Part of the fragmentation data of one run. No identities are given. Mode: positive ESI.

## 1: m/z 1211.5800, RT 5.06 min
1143.652 (24), 624.370 (27), 598.295 (21), 566.331 (22), 436.255 (32), 410.241 (27), 367.237 (18), 340.163 (23), 327.170 (21), 226.118 (100), 217.135 (17), 211.144 (39), 198.122 (27), 183.150 (44)

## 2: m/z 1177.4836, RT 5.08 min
1059.617 (23), 906.486 (16), 905.489 (27), 511.286 (15), 436.253 (30), 342.188 (15), 341.178 (49), 327.169 (14), 323.169 (24), 226.118 (100), 211.145 (30), 198.123 (22), 183.150 (25), 129.101 (21)

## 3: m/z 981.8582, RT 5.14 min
624.375 (20), 507.221 (20), 436.248 (21), 354.173 (22), 323.167 (24), 294.179 (22), 226.118 (100), 211.142 (23), 198.127 (21), 183.149 (39), 136.073 (22), 129.102 (31), 120.082 (21), 110.070 (27)

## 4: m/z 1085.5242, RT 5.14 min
624.362 (19), 598.298 (25), 436.254 (40), 399.223 (21), 354.176 (30), 323.167 (24), 286.141 (25), 268.128 (31), 257.127 (21), 227.121 (20), 226.119 (100), 211.144 (47), 198.127 (24), 183.150 (43)

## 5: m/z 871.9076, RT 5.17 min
453.243 (20), 448.228 (17), 436.257 (17), 354.180 (19), 323.173 (22), 245.128 (22), 226.118 (100), 217.137 (24), 211.143 (43), 198.123 (38), 183.148 (54), 136.075 (32), 129.102 (20), 115.089 (15)

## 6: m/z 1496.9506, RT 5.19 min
1293.034 (32), 624.366 (33), 511.288 (43), 507.234 (26), 436.255 (86), 399.221 (76), 381.215 (65), 371.228 (41), 286.145 (39), 268.129 (76), 252.106 (26), 226.118 (100), 211.145 (29), 198.124 (35)

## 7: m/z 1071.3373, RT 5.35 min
946.523 (20), 624.373 (37), 606.352 (20), 473.234 (20), 436.262 (30), 426.235 (20), 410.239 (22), 323.174 (37), 226.119 (100), 211.145 (61), 198.124 (30), 183.150 (42), 115.086 (24), 110.071 (21)

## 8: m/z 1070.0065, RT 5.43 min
946.529 (19), 905.476 (18), 598.313 (17), 507.222 (22), 436.253 (28), 327.167 (17), 323.174 (24), 299.211 (17), 227.124 (23), 226.119 (100), 198.122 (19), 183.149 (43), 169.131 (17), 115.089 (26)

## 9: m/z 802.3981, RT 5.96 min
605.326 (7), 587.313 (10), 586.318 (11), 557.298 (16), 556.301 (69), 538.294 (24), 338.273 (9), 337.274 (100), 294.070 (15), 250.042 (7), 220.032 (8), 170.082 (19), 152.072 (8), 140.069 (12)

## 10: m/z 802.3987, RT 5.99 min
558.313 (13), 557.312 (22), 556.302 (87), 538.292 (33), 472.283 (9), 368.154 (13), 338.282 (24), 337.277 (100), 294.072 (19), 220.032 (9), 188.097 (9), 170.084 (10), 152.073 (10), 122.061 (10)

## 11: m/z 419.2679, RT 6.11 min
283.148 (6), 266.138 (11), 265.132 (100), 248.125 (6), 247.121 (61), 230.115 (3), 229.110 (20), 211.101 (11)

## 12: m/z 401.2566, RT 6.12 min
399.298 (6), 283.145 (9), 267.080 (7), 266.132 (13), 265.132 (100), 249.152 (10), 248.118 (6), 247.121 (58), 247.080 (5), 229.112 (27), 211.102 (10), 204.936 (6), 197.009 (5), 185.143 (5)

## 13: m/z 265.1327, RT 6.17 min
265.133 (100), 263.069 (5), 247.121 (74), 229.110 (38), 228.980 (8), 221.113 (5), 211.099 (27), 207.099 (8), 156.906 (5), 130.988 (5), 129.020 (7), 128.986 (5)

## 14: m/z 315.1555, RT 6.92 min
309.136 (6), 293.162 (39), 292.122 (6), 291.126 (7), 279.144 (5), 276.159 (10), 275.153 (100), 271.096 (8), 269.077 (6), 257.143 (15), 239.129 (17), 170.996 (5), 149.060 (15), 105.032 (16)

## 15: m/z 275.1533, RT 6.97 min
275.153 (100), 273.172 (2), 261.135 (3), 258.147 (2), 257.144 (23), 255.147 (2), 241.164 (2), 240.135 (2), 239.133 (21), 229.070 (2), 165.051 (2), 157.051 (2), 150.049 (2), 145.016 (3)

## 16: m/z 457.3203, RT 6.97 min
311.177 (5), 294.165 (4), 293.164 (48), 277.183 (4), 276.156 (12), 275.152 (100), 257.142 (19), 239.131 (10)

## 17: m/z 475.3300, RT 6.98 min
311.173 (6), 294.169 (7), 293.165 (43), 276.157 (10), 275.153 (100), 258.142 (3), 257.143 (24), 239.131 (18)

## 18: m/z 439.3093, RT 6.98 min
294.168 (5), 293.163 (48), 276.154 (14), 275.152 (100), 258.145 (3), 257.143 (21), 257.105 (3), 255.111 (3), 239.129 (6), 231.085 (3), 219.189 (3), 191.039 (3)

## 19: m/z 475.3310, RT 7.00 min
475.334 (5), 371.236 (4), 338.678 (4), 335.025 (4), 311.174 (7), 294.178 (7), 293.164 (64), 291.131 (4), 276.153 (13), 275.152 (100), 262.030 (5), 257.144 (25), 239.130 (14), 197.024 (4)

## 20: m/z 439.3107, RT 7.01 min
326.795 (4), 306.866 (5), 293.166 (36), 281.757 (4), 277.162 (5), 276.162 (8), 275.153 (100), 257.142 (18), 245.154 (4), 240.135 (4), 239.130 (8), 227.204 (6), 193.022 (5), 119.031 (4)

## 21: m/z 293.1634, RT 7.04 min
293.166 (54), 276.156 (11), 275.340 (4), 275.154 (100), 258.139 (6), 257.143 (44), 240.137 (5), 239.133 (21), 197.079 (4), 177.037 (4), 175.009 (4), 161.097 (5), 144.094 (4), 143.062 (5)

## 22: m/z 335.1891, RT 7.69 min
335.189 (100), 331.140 (16), 318.188 (15), 317.175 (73), 225.043 (14), 189.008 (15), 176.987 (14), 174.992 (18), 170.994 (13), 168.981 (12), 167.002 (12), 146.995 (16), 142.978 (17), 140.983 (21)

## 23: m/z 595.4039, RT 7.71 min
337.191 (4), 337.169 (4), 336.194 (16), 335.190 (100), 319.180 (3), 318.185 (14), 317.180 (71)

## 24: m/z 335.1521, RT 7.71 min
329.120 (60), 318.184 (46), 317.180 (100), 203.020 (42), 189.007 (33), 185.011 (50), 176.994 (33), 174.991 (35), 171.003 (40), 157.019 (58), 153.993 (45), 142.977 (45), 140.985 (56), 110.974 (32)

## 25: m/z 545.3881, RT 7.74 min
457.214 (3), 353.198 (4), 337.200 (6), 336.192 (12), 335.191 (100), 323.197 (3), 318.180 (11), 317.179 (68)

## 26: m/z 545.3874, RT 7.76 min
443.405 (4), 415.303 (4), 339.220 (6), 337.201 (7), 336.192 (18), 335.191 (100), 319.189 (5), 318.182 (12), 317.177 (60), 301.200 (4), 293.069 (3), 280.146 (4), 166.987 (3), 140.068 (3)

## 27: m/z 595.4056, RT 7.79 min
579.362 (5), 577.517 (6), 505.431 (5), 407.190 (5), 337.204 (5), 336.193 (32), 335.189 (100), 322.829 (5), 318.183 (13), 317.181 (81), 301.213 (6), 279.040 (6), 184.072 (8), 95.085 (5)

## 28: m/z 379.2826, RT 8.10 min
379.285 (100), 337.208 (8), 319.210 (10), 233.042 (7), 213.035 (7), 203.034 (9), 202.999 (11), 201.016 (9), 189.007 (31), 185.013 (14), 159.005 (10), 157.014 (11), 155.012 (7), 154.994 (8)

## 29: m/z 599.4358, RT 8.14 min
356.220 (8), 355.216 (27), 339.242 (6), 338.211 (27), 337.207 (100), 321.233 (4), 320.196 (4), 319.193 (26)

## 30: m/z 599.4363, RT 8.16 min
356.213 (6), 355.212 (21), 339.210 (3), 338.211 (27), 337.205 (100), 320.194 (4), 319.194 (26)

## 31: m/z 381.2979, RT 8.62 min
203.021 (53), 199.026 (52), 191.003 (25), 189.005 (100), 187.005 (28), 185.012 (79), 176.994 (22), 174.991 (69), 170.995 (50), 167.036 (23), 161.010 (48), 149.011 (32), 140.983 (26), 130.999 (26)

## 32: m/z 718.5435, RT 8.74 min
716.603 (7), 715.585 (7), 579.545 (14), 579.513 (14), 578.521 (37), 577.519 (100), 406.209 (7), 357.891 (8), 339.291 (7), 313.272 (7), 266.251 (7), 239.236 (13), 184.074 (37), 172.120 (8)

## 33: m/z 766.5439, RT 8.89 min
766.546 (15), 764.640 (14), 628.541 (20), 627.535 (72), 626.528 (35), 625.518 (99), 341.304 (32), 340.292 (10), 339.296 (17), 265.254 (14), 203.177 (14), 184.074 (100), 164.012 (30), 95.087 (9)

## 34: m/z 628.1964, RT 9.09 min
429.089 (16), 371.117 (13), 359.028 (29), 357.074 (21), 356.075 (30), 355.069 (100), 303.024 (13), 300.059 (16), 299.061 (55), 285.013 (27), 281.050 (13), 225.046 (35), 224.062 (12), 223.066 (29)

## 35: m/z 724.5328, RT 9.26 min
364.271 (10), 361.273 (100), 339.293 (12), 338.106 (16), 337.273 (18), 337.102 (38), 279.270 (17), 266.288 (14), 203.178 (14), 184.075 (17), 147.118 (12), 135.082 (10), 121.100 (10), 107.081 (11)

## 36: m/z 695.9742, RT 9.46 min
693.473 (52), 675.955 (54), 650.416 (70), 592.383 (55), 591.379 (100), 533.336 (65), 514.458 (53), 475.287 (67), 359.197 (58), 341.202 (68), 262.253 (63), 225.102 (54), 157.126 (81), 87.044 (50)

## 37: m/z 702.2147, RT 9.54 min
429.090 (23), 371.102 (19), 360.030 (15), 359.029 (49), 357.068 (17), 356.072 (28), 355.072 (100), 303.022 (10), 299.062 (54), 285.012 (32), 225.045 (27), 224.065 (11), 223.063 (39), 184.074 (53)

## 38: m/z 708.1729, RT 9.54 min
708.169 (71), 361.032 (12), 358.077 (13), 357.069 (18), 356.071 (21), 355.069 (14), 303.055 (11), 301.054 (12), 299.060 (10), 288.001 (11), 287.007 (11), 225.060 (14), 224.069 (16), 184.074 (100)

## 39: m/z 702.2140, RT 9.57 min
429.087 (19), 371.102 (16), 359.030 (56), 357.072 (23), 356.073 (35), 355.072 (100), 301.061 (16), 300.063 (20), 299.063 (66), 285.011 (28), 267.000 (15), 225.043 (47), 223.063 (32), 184.074 (73)

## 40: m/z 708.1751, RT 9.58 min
708.173 (69), 361.030 (10), 360.020 (11), 359.030 (9), 358.069 (12), 357.078 (15), 344.014 (11), 300.065 (12), 291.233 (16), 287.012 (12), 282.043 (10), 223.065 (15), 185.082 (13), 184.072 (100)

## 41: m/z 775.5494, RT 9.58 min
632.577 (19), 631.567 (22), 621.421 (12), 564.380 (9), 563.380 (11), 505.337 (16), 447.290 (9), 389.262 (10), 387.284 (10), 359.034 (9), 233.176 (19), 184.073 (100), 175.131 (22), 115.076 (13)

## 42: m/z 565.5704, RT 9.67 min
328.340 (3), 327.338 (18), 311.314 (27), 310.312 (100), 309.329 (25), 300.312 (7), 299.306 (11), 283.284 (18), 282.280 (96), 281.302 (11), 87.050 (3)

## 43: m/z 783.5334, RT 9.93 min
765.511 (7), 708.465 (5), 534.338 (5), 475.287 (14), 473.281 (6), 418.248 (5), 417.245 (7), 341.192 (5), 203.131 (5), 185.079 (6), 184.073 (100), 157.127 (10), 125.002 (6), 117.090 (9)

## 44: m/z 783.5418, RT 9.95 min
781.184 (21), 591.374 (16), 533.330 (11), 432.088 (11), 431.091 (8), 399.238 (10), 360.070 (7), 359.058 (11), 319.209 (10), 301.071 (10), 226.061 (13), 184.074 (100), 157.123 (14), 99.084 (8)

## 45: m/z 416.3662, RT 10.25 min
416.364 (36), 414.334 (5), 191.109 (44), 177.092 (6), 165.093 (7), 164.080 (4), 163.075 (5), 153.075 (5), 152.080 (19), 151.076 (100), 150.069 (14), 145.110 (6), 139.084 (6), 122.073 (6)

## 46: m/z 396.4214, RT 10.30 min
396.424 (100), 355.253 (7), 354.188 (7), 256.262 (7), 236.152 (6), 211.208 (6), 209.158 (6), 189.164 (6), 157.970 (6), 144.138 (11), 127.114 (5), 117.070 (7), 109.103 (6), 101.061 (7)

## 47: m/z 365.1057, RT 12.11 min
365.106 (100), 347.097 (10), 305.082 (5), 272.885 (3), 246.882 (3), 221.885 (4), 218.865 (7), 200.859 (10), 189.005 (3), 184.073 (4), 154.096 (3), 138.058 (3), 135.981 (3), 88.049 (6)

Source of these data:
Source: Homo sapiens
Instrument: maXis
Extract: methanol-water (4:1)
Clinical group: healthy
Method: positive ESI, C18 RP-UPLC, maXis Impact, 10 uL injection
Material: breast milk
Tags: breast milk, GNPS, SEED CMI
